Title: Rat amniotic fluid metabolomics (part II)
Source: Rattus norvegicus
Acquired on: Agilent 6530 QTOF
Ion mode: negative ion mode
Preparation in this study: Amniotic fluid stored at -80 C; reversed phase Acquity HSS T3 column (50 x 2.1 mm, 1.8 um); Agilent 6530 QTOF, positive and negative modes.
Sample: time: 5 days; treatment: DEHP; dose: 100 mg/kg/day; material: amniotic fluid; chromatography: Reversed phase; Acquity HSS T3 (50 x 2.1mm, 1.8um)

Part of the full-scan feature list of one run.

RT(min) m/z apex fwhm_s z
0.96 320.944 2.4e3 2 -
0.96 205.961 2.3e3 2 -
0.96 154.973 2.3e3 2 -
0.96 225.017 1.7e3 2 -
0.96 183.978 1.7e3 2 -
0.96 86.974 1.3e3 2 -
0.96 397.943 1.1e3 2 -
0.96 525.023 1.1e3 2 -
0.97 146.005 4.2e3 2 -
0.97 278.082 1.0e3 2 -
0.97 158.987 1.0e3 2 -
0.97 308.892 9.4e2 3 -
0.98 252.939 2.1e3 2 -
0.98 224.941 1.7e3 2 -
0.98 411.987 1.4e3 2 -
0.98 92.892 1.4e3 2 -
0.98 333.921 1.1e3 2 -
0.98 162.798 1.0e3 2 -
1.01 325.015 4.1e3 5 -
1.01 416.057 3.4e3 4 1
1.01 116.071 3.2e3 17 -
1.01 381.032 3.1e3 2 -
1.01 169.046 1.9e3 2 -
1.01 328.924 1.8e3 5 -
1.01 249.986 1.7e3 3 -
1.01 145.060 1.6e3 3 -
1.01 330.918 1.2e3 4 -
1.01 410.038 1.1e3 3 -
1.01 448.993 3.7e3 4 1
1.01 641.018 1.5e3 3 -
1.01 435.960 1.3e3 4 -
1.01 192.146 1.1e3 3 -
1.02 250.976 5.1e3 4 -
1.02 259.003 4.7e3 4 -
1.02 213.002 3.8e3 4 -
1.02 524.979 3.1e3 4 -
1.02 619.038 2.2e3 3 1
1.02 144.030 1.8e3 4 -
1.02 354.936 1.8e3 5 -
1.02 442.981 1.8e3 4 -
